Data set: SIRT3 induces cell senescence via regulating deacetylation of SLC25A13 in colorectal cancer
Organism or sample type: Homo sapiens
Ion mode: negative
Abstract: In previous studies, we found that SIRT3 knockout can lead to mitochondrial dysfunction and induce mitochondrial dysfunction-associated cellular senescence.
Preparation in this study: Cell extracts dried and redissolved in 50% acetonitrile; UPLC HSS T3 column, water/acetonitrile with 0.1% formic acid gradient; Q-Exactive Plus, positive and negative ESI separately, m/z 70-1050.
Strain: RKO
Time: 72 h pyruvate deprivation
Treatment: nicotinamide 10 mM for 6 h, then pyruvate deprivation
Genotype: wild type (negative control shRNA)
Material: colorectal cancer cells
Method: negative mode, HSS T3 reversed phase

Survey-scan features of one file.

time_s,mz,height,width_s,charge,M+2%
42,394.8888,1.6e6,3,-,-
42,290.9335,9.5e5,3,-,-
42,265.9494,6.3e5,4,-,-
42,462.8763,5.1e5,3,-,-
42,197.9615,3.7e5,3,-,-
42,119.0331,3.6e5,13,-,-
42,530.8637,3.6e5,3,-,-
43,849.8467,1.7e6,3,-,-
43,333.9367,1.3e6,4,-,-
43,838.8497,1.1e6,4,-,-
43,401.9238,1.1e6,4,-,-
43,906.8369,9.2e5,4,-,-
43,224.9614,8.7e5,4,-,-
43,469.9117,8.6e5,4,-,-
43,378.9131,8.1e5,4,-,-
43,884.3417,7.2e5,3,2,-
43,650.8613,7.2e5,4,-,-
43,358.9206,7.1e5,4,-,-
43,514.8874,5.8e5,4,-,-
43,446.9004,5.6e5,4,-,-
43,718.8491,5.4e5,4,1,-
44,781.8594,1.8e6,3,-,-
44,713.8724,1.7e6,3,1,-
44,815.8530,1.7e6,3,1,-
44,883.8405,1.6e6,3,1,-
44,518.8924,1.4e6,3,-,-
44,789.8465,1.2e6,3,-,-
44,917.8335,1.2e6,3,-,-
44,891.8278,1.1e6,3,-,-
44,1019.8154,1.1e6,3,-,-
44,823.8401,1.0e6,3,2,-
44,925.8213,9.5e5,3,-,-
44,645.8847,9.3e5,3,-,-
44,794.8615,9.2e5,3,-,-
44,755.8529,8.6e5,3,2,-
44,687.8661,8.1e5,3,-,-
44,816.3546,6.8e5,3,2,-
44,448.8887,5.9e5,3,-,-
44,918.3360,5.8e5,3,-,-
44,516.8759,5.8e5,3,-,-
